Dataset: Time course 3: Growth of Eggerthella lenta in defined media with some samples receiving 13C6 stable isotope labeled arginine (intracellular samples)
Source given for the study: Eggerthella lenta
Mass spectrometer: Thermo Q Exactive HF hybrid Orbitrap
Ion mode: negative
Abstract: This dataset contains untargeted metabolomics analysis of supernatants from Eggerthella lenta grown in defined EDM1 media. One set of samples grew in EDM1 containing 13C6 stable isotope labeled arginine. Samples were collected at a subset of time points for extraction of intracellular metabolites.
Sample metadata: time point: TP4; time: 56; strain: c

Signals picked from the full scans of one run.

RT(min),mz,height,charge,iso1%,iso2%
9.44,741.4466,2.8e4,-,-,-
9.44,155.0593,2.8e4,-,-,-
9.44,86.8047,2.2e4,-,-,-
9.44,188.8878,1.9e4,-,-,-
9.45,584.3238,3.1e4,-,-,-
9.45,319.0348,1.5e4,-,-,-
9.46,557.3050,2.2e4,-,-,-
9.46,140.9861,2.1e4,-,-,-
9.47,130.0509,1.6e5,-,-,-
9.47,102.0197,1.4e5,-,-,-
9.47,717.2829,4.9e4,-,-,-
9.47,369.1983,4.4e4,-,-,-
9.47,108.0568,2.4e4,-,-,-
9.47,467.1754,2.3e4,-,-,-
9.47,193.0701,2.0e4,-,-,-
9.49,118.0510,1.6e5,-,-,-
9.49,217.0579,3.6e4,-,-,-
9.49,117.0426,1.5e4,-,-,-
9.50,641.1478,7.6e4,1,13,-
9.50,565.1524,3.2e4,-,-,-
9.50,815.2600,2.2e4,-,-,-
9.50,116.9061,1.7e4,-,-,-
9.50,122.0247,1.2e4,-,-,-
9.51,369.0584,1.6e5,-,-,-
9.51,90.9884,5.6e4,-,-,-
9.51,362.8756,4.8e4,-,-,-
9.51,252.0392,4.2e4,-,-,-
9.51,739.1251,3.2e4,-,-,-
9.51,231.8690,2.8e4,-,-,-
9.51,663.1297,2.4e4,-,-,-
9.51,761.1069,1.8e4,-,-,-
9.51,334.0774,1.7e4,-,-,-
9.51,371.0065,1.6e4,-,-,-
9.51,116.9969,1.5e4,-,-,-
9.51,212.0204,1.4e4,-,-,-
9.51,468.0387,1.4e4,-,-,-
9.53,248.9219,4.2e4,-,-,-
9.53,134.8946,2.4e4,-,-,-
9.53,210.9625,2.2e4,-,-,-
9.53,61.9796,1.9e4,-,-,-
9.55,467.0354,1.7e5,-,-,-
9.55,91.0203,5.7e4,1,13,-
9.55,489.0176,5.5e4,-,-,-
9.55,231.9986,3.0e4,-,-,-
9.55,134.8651,2.4e4,-,-,-
9.55,422.9780,2.0e4,-,-,-
9.55,88.9881,1.8e4,-,-,-
9.55,165.0194,1.7e4,-,-,-
9.55,194.9978,1.5e4,-,-,-
9.55,243.0753,1.5e4,-,-,-
9.55,327.0330,1.5e4,-,-,-
9.55,203.9368,1.4e4,-,-,-
9.55,370.0619,1.4e4,-,-,-
9.55,662.9897,1.2e4,-,-,-
9.55,158.9254,1.1e4,-,-,-
9.56,565.0127,5.9e4,-,-,-
9.56,119.0350,4.3e4,-,-,-
9.56,510.9992,1.6e4,-,-,-
9.56,520.9550,1.6e4,-,-,-
9.57,391.0406,7.4e4,1,10,-
9.57,132.9463,3.8e4,-,-,-
9.57,96.9733,3.5e4,-,-,-
9.57,586.9949,3.5e4,-,-,-
9.57,145.0983,2.1e4,-,-,-
9.57,684.9713,2.0e4,-,-,-
9.57,147.0299,1.7e4,-,-,-
9.57,608.9770,1.5e4,-,-,-
9.57,254.9136,1.4e4,-,-,-
9.57,361.0511,1.3e4,-,-,-
9.57,332.0319,1.3e4,-,-,-
9.57,618.9318,1.1e4,-,-,-
9.58,96.9523,1.1e5,-,-,-
9.58,229.0596,9.2e4,-,-,-
9.58,135.0299,8.8e4,-,-,-
9.58,293.0635,7.7e4,-,-,-
9.58,277.0130,4.8e4,-,-,-
9.58,165.0405,4.8e4,-,-,-
9.58,132.0302,4.4e4,-,-,-
9.58,328.9845,4.4e4,-,-,-
9.58,346.8429,3.7e4,-,-,-
9.58,231.0080,3.3e4,-,-,-
9.58,365.0978,2.8e4,-,-,-
9.58,417.0696,2.5e4,-,-,-
9.58,116.9050,2.3e4,-,-,-
9.58,179.0561,2.1e4,-,-,-
9.58,105.0193,2.0e4,-,-,-
9.58,214.0052,1.9e4,-,-,-
9.58,384.9519,1.9e4,-,-,-
9.58,116.9959,1.8e4,-,-,-
9.58,272.0109,1.7e4,-,-,-
9.58,134.9434,1.6e4,-,-,-
9.58,95.0252,1.5e4,-,-,-
9.58,84.0091,1.4e4,-,-,-
9.59,111.0200,1.6e5,-,-,-
9.59,412.8827,1.3e5,-,-,-
9.59,198.9178,4.4e4,-,-,-
9.59,380.9559,3.1e4,-,-,-
9.59,390.9007,2.5e4,-,-,-
9.59,176.0387,2.5e4,-,-,-
9.59,510.8598,2.4e4,-,-,-
9.59,706.9530,1.3e4,-,-,-
9.59,128.0087,1.2e4,-,-,-
9.61,117.9287,1.7e5,1,9,-
9.61,114.9341,7.3e4,-,-,-
9.61,434.8648,4.7e4,-,-,-
9.61,118.9268,4.1e4,-,-,-
9.61,133.0143,3.0e4,-,-,-
9.61,194.9948,1.6e4,-,-,-
9.61,63.9926,1.3e4,-,-,-
9.61,232.9026,1.2e4,-,-,-
9.61,128.0614,1.2e4,-,-,-
9.61,293.9717,1.2e4,-,-,-
9.61,187.0976,1.1e4,-,-,-
9.62,444.8201,3.3e4,-,-,-
9.62,532.8419,2.9e4,-,-,-
9.62,171.9106,2.4e4,-,-,-
9.62,136.8629,1.4e4,-,-,-
9.63,382.9565,4.4e4,-,-,-
9.63,480.9333,3.3e4,-,-,-
9.63,502.9155,1.6e4,-,-,-
9.63,363.8762,1.4e4,-,-,-
9.63,578.9108,1.1e4,-,-,-
9.65,96.9603,9.7e4,-,-,-
9.65,280.0432,2.9e4,-,-,-
9.65,279.0134,2.1e4,-,-,-
9.65,289.0332,1.8e4,-,-,-
9.65,600.8932,1.5e4,-,-,-
9.65,284.9792,1.2e4,-,-,-
9.65,450.9440,1.1e4,-,-,-
9.66,116.9209,9.9e4,-,-,-
9.66,330.9848,1.9e4,-,-,-
9.67,90.9336,6.4e4,-,-,-
9.69,192.9289,1.4e5,-,-,-
9.69,146.9235,1.2e5,-,-,-
9.69,198.8945,6.7e4,-,-,-
9.69,194.9243,6.3e4,-,-,-
9.69,148.9188,4.6e4,-,-,-
9.69,210.9625,4.0e4,-,-,-
9.69,296.8717,3.4e4,-,-,-
9.69,92.9290,3.1e4,-,-,-
9.69,446.8206,3.0e4,-,-,-
9.69,266.8823,2.4e4,-,-,-
9.69,148.9391,2.0e4,-,-,-
9.69,298.8672,1.8e4,-,-,-
9.69,110.0248,1.2e4,-,-,-
9.69,156.9004,1.1e4,-,-,-
9.70,200.8903,2.2e4,-,-,-
9.70,370.8254,1.9e4,-,-,-
9.70,566.7793,1.4e4,-,-,-
9.70,250.8664,1.3e4,-,-,-
9.71,348.8434,3.1e4,-,-,-
9.71,116.0577,1.1e4,-,-,-
9.72,96.9602,1.3e5,-,-,-
9.72,197.8950,9.3e4,1,14,-
9.72,178.8843,7.1e4,-,-,-
9.72,194.9005,5.0e4,-,-,-
9.72,154.9050,2.4e4,-,-,-
9.72,318.8537,2.3e4,-,-,-
9.72,357.0436,2.1e4,-,-,-
9.72,468.8025,1.4e4,-,-,-
9.73,115.8983,1.9e4,-,-,-
9.73,350.8388,1.4e4,-,-,-
9.75,196.8862,1.1e4,-,-,-
9.76,118.0510,1.3e5,-,-,-
9.76,195.9058,1.8e4,-,-,-
9.76,117.0212,1.4e4,-,-,-
9.76,212.0209,1.3e4,-,-,-
9.76,630.8187,1.3e4,-,-,-
9.76,112.9874,1.2e4,-,-,-
9.76,448.8160,1.2e4,-,-,-
9.76,196.8436,1.2e4,-,-,-
9.76,116.9329,1.1e4,-,-,-
9.77,259.0226,1.3e4,-,-,-
9.79,296.8201,2.8e4,-,-,-
9.79,115.9430,1.9e4,-,-,-
9.79,212.1302,1.5e4,-,-,-
9.80,91.0193,5.4e4,-,-,-
9.80,294.8715,4.2e4,-,-,-
9.80,193.9269,1.8e4,-,-,-
9.80,117.9249,1.2e4,-,-,-
9.80,113.0072,1.1e4,-,-,-
9.81,414.8310,1.9e4,-,-,-
9.81,436.8127,1.2e4,-,-,-
9.82,130.0510,1.6e5,-,-,-
9.82,118.0510,1.4e5,-,-,-
9.82,98.0248,9.2e4,-,-,-
9.82,336.8876,6.1e4,-,-,-
9.82,181.9473,5.9e4,-,-,-
9.82,132.8679,3.6e4,-,-,-
9.82,177.9031,1.7e4,-,-,-
9.82,301.9061,1.2e4,-,-,-
9.82,299.9192,1.2e4,-,-,-
9.84,114.9341,6.1e4,-,-,-
9.84,284.9160,4.6e4,-,-,-
9.84,316.8536,4.3e4,-,-,-
9.84,153.8686,2.6e4,-,-,-
9.84,466.8020,2.1e4,-,-,-
9.84,259.8586,2.0e4,-,-,-
9.84,456.8472,1.6e4,-,-,-
9.84,149.9368,1.6e4,-,-,-
9.84,564.7792,1.5e4,-,-,-
9.84,242.9001,1.2e4,-,-,-
9.85,146.9660,1.6e5,-,-,-
9.85,179.8922,4.8e4,-,-,-
9.85,96.9530,4.1e4,-,-,-
9.85,96.9879,3.9e4,-,-,-
9.85,232.9444,3.1e4,-,-,-
9.85,264.8821,2.6e4,-,-,-
9.85,98.9739,2.4e4,-,-,-
9.85,174.9470,1.9e4,-,-,-
9.85,118.9242,1.8e4,-,-,-
9.85,155.8657,1.7e4,-,-,-
9.85,368.8250,1.6e4,-,-,-
9.85,404.8752,1.3e4,-,-,-
9.85,554.8232,1.3e4,-,-,-
9.85,154.9283,1.2e4,-,-,-
9.86,194.9059,1.1e5,-,-,-
9.86,134.8947,1.0e5,-,-,-
9.86,248.9220,1.0e5,1,12,-
9.88,115.8974,2.0e4,-,-,-
9.89,606.0753,7.6e4,1,23,-
9.89,116.9306,1.6e4,-,-,-
9.90,260.9986,9.8e4,-,-,-
9.90,120.0124,9.7e4,-,-,-
9.90,358.9760,9.6e4,-,-,-
9.90,338.9420,9.6e4,-,-,-
9.90,456.9536,5.7e4,-,-,-
9.90,434.9708,4.1e4,-,-,-
9.90,203.9428,2.9e4,-,-,-
9.90,151.9844,2.1e4,-,-,-
9.90,340.9410,1.7e4,-,-,-
9.90,488.8906,1.5e4,-,-,-
9.90,328.9862,1.2e4,-,-,-
9.91,132.9235,1.3e4,-,-,-
9.92,336.9841,1.2e5,-,-,-
9.92,358.9653,3.1e4,-,-,-
9.92,338.9795,2.1e4,-,-,-
9.94,101.9338,7.7e4,-,-,-
9.94,102.9320,2.1e4,-,-,-
9.94,595.0365,1.9e4,-,-,-
9.94,214.8594,1.9e4,-,-,-
9.95,179.8826,1.4e5,-,-,-
9.95,260.8395,1.2e5,1,11,-
9.95,196.9316,1.1e5,-,-,-
9.95,261.8357,9.0e4,-,-,-
9.95,195.9270,8.8e4,-,-,-
9.95,97.9595,7.1e4,-,-,-
9.95,294.8623,6.5e4,-,-,-
9.95,257.8452,5.6e4,-,-,-
9.95,197.8855,5.5e4,-,-,-
9.95,276.8423,5.1e4,-,-,-
9.95,314.8769,4.9e4,-,-,-
9.95,176.9170,4.6e4,-,-,-
9.95,336.8589,4.6e4,-,-,-
9.95,251.9040,4.4e4,-,-,-
9.95,136.8916,4.0e4,-,-,-
9.95,98.9392,3.6e4,-,-,-
9.95,218.9052,3.2e4,-,-,-
9.95,185.9474,2.9e4,-,-,-
9.95,164.9476,2.6e4,-,-,-
9.95,155.8657,2.4e4,-,-,-
9.95,174.9374,2.3e4,-,-,-
9.95,217.8541,2.3e4,-,-,-
9.95,79.9573,2.2e4,-,-,-
9.95,180.8829,1.9e4,-,-,-
9.95,135.8948,1.6e4,-,-,-
9.95,198.8807,1.4e4,-,-,-
9.96,134.8947,1.2e5,-,-,-
9.96,233.9301,9.4e4,-,-,-
9.96,188.9417,6.6e4,1,16,-
9.96,237.8977,6.2e4,1,15,-
9.96,153.8686,4.5e4,-,-,-
9.96,186.9341,3.9e4,-,-,-
9.96,314.8865,3.1e4,-,-,-
9.96,193.8982,2.2e4,-,-,-
9.96,238.8886,1.7e4,-,-,-
9.96,157.9313,1.6e4,-,-,-
9.96,143.9520,1.6e4,-,-,-
9.96,162.9138,1.6e4,-,-,-
9.96,249.9424,1.3e4,-,-,-
9.96,248.8564,1.2e4,-,-,-
9.96,112.9632,1.2e4,-,-,-
9.96,218.9143,1.1e4,-,-,-
9.97,116.9209,1.4e5,-,-,-
9.97,216.9188,1.1e5,-,-,-
9.97,216.8538,1.1e5,-,-,-
9.97,314.8960,6.1e4,-,-,-
9.97,296.8202,4.4e4,-,-,-
9.97,160.9356,4.0e4,-,-,-
9.97,142.9289,3.5e4,-,-,-
9.97,316.8442,2.5e4,-,-,-
9.97,276.8517,2.3e4,-,-,-
9.97,336.8781,2.2e4,-,-,-
9.97,336.8684,2.1e4,-,-,-
9.97,142.9442,1.6e4,-,-,-
9.99,161.9137,1.2e5,-,-,-
9.99,181.9378,6.7e4,-,-,-
9.99,194.0824,1.3e4,-,-,-
9.99,434.8536,1.3e4,-,-,-
9.99,412.8720,1.3e4,-,-,-
9.99,111.9472,1.3e4,-,-,-
9.99,363.8763,1.2e4,-,-,-
9.99,199.8512,1.2e4,-,-,-
9.99,212.9109,1.1e4,-,-,-
10.00,102.0197,1.2e5,-,-,-
10.00,346.8336,1.4e4,-,-,-
10.01,116.9059,2.2e4,-,-,-
10.01,115.8978,2.0e4,-,-,-
10.01,145.9417,1.5e4,-,-,-
10.02,117.9287,1.3e5,-,-,-
10.02,213.8799,5.4e4,-,-,-
10.02,565.0485,3.5e4,-,-,-
10.02,215.8769,2.2e4,-,-,-
10.02,130.9836,1.2e4,-,-,-
10.05,144.9559,1.2e4,-,-,-
10.06,189.9317,2.4e4,-,-,-
10.08,292.9237,4.1e4,-,-,-
10.08,96.9625,1.2e4,-,-,-
10.09,116.9521,1.8e4,-,-,-
10.10,216.9285,1.1e5,-,-,-
10.10,311.0016,7.6e4,1,12,10
10.10,314.9057,6.3e4,-,-,-
10.12,114.9341,5.8e4,-,-,-
10.13,78.9591,1.7e5,-,-,-
10.13,158.9786,1.6e5,1,13,17
10.13,130.0510,1.3e5,-,-,-
10.13,117.9191,3.6e4,-,-,-
10.13,412.8839,3.3e4,-,-,-
10.13,336.8878,3.0e4,-,-,-
10.13,177.9032,1.9e4,-,-,-
10.13,434.8661,1.8e4,-,-,-
10.13,346.8432,1.6e4,-,-,-
10.13,249.9223,1.1e4,-,-,-
10.13,61.9864,1.1e4,-,-,-
10.14,113.9263,6.6e4,-,-,-
10.14,316.8537,3.7e4,-,-,-
10.14,296.8719,1.2e4,-,-,-
10.14,262.9216,1.2e4,-,-,-
10.14,115.9157,1.1e4,-,-,-
10.15,145.9237,7.6e4,-,-,-
10.15,284.9160,3.1e4,-,-,-
10.15,91.0005,1.5e4,-,-,-
10.15,154.9283,1.5e4,-,-,-
10.17,210.9501,1.9e4,-,-,-
10.17,266.8825,1.4e4,-,-,-
10.18,90.9883,4.6e4,-,-,-
10.18,115.8985,2.1e4,-,-,-
10.18,116.9061,1.7e4,-,-,-
10.19,181.9473,5.5e4,-,-,-
10.19,115.9256,1.1e4,-,-,-
10.22,115.9438,2.2e4,-,-,-
10.22,116.9518,1.9e4,-,-,-
10.22,113.0079,1.2e4,-,-,-
10.23,91.0198,4.9e4,-,-,-
10.23,96.9872,2.8e4,-,-,-
10.23,117.0428,1.4e4,-,-,-
10.25,111.0200,1.4e5,-,-,-
10.25,232.9444,2.8e4,-,-,-
10.25,201.9062,2.3e4,-,-,-
10.25,212.1324,1.5e4,-,-,-
10.25,281.8724,1.4e4,-,-,-
10.26,146.9387,1.5e5,-,-,-
10.26,118.0510,1.1e5,-,-,-
10.26,236.8875,1.3e4,-,-,-
10.27,301.9064,1.4e4,-,-,-
10.27,212.1295,1.2e4,-,-,-
10.30,61.9977,1.9e4,-,-,-
10.34,243.8994,2.1e4,-,-,-
10.35,102.0197,8.9e4,-,-,-
10.39,212.0166,1.2e4,-,-,-
10.39,300.8811,1.1e4,-,-,-
10.40,91.0003,1.7e4,-,-,-
10.40,174.9516,1.5e4,-,-,-
10.42,111.0200,1.2e5,-,-,-
10.43,115.9249,1.6e4,-,-,-
10.43,96.9881,1.4e4,-,-,-
10.46,130.0510,1.4e5,-,-,-
10.46,243.9178,1.4e4,-,-,-
10.46,346.8867,1.3e4,-,-,-
10.47,99.9259,9.4e4,-,-,-
10.47,226.9277,7.8e4,-,-,-
10.47,248.9097,4.1e4,-,-,-
10.47,163.8974,3.3e4,-,-,-
10.47,278.8990,2.8e4,-,-,-
10.47,330.8709,1.2e4,-,-,-
10.47,116.9306,1.1e4,-,-,-
10.48,223.9086,1.6e4,-,-,-
10.48,176.9521,1.3e4,-,-,-
10.48,116.9955,1.3e4,-,-,-
10.50,61.9976,1.8e4,-,-,-
10.50,115.9446,1.1e4,-,-,-
10.53,146.9613,3.7e4,-,-,-
10.53,322.8871,1.5e4,-,-,-
10.54,304.9144,5.7e4,1,8,-
10.54,242.9436,5.6e4,1,6,-
10.54,372.9019,2.2e4,-,-,-
10.54,310.8799,2.1e4,-,-,-
10.54,316.8972,2.0e4,-,-,-
10.54,165.8945,1.2e4,-,-,-
10.55,90.9884,4.2e4,-,-,-
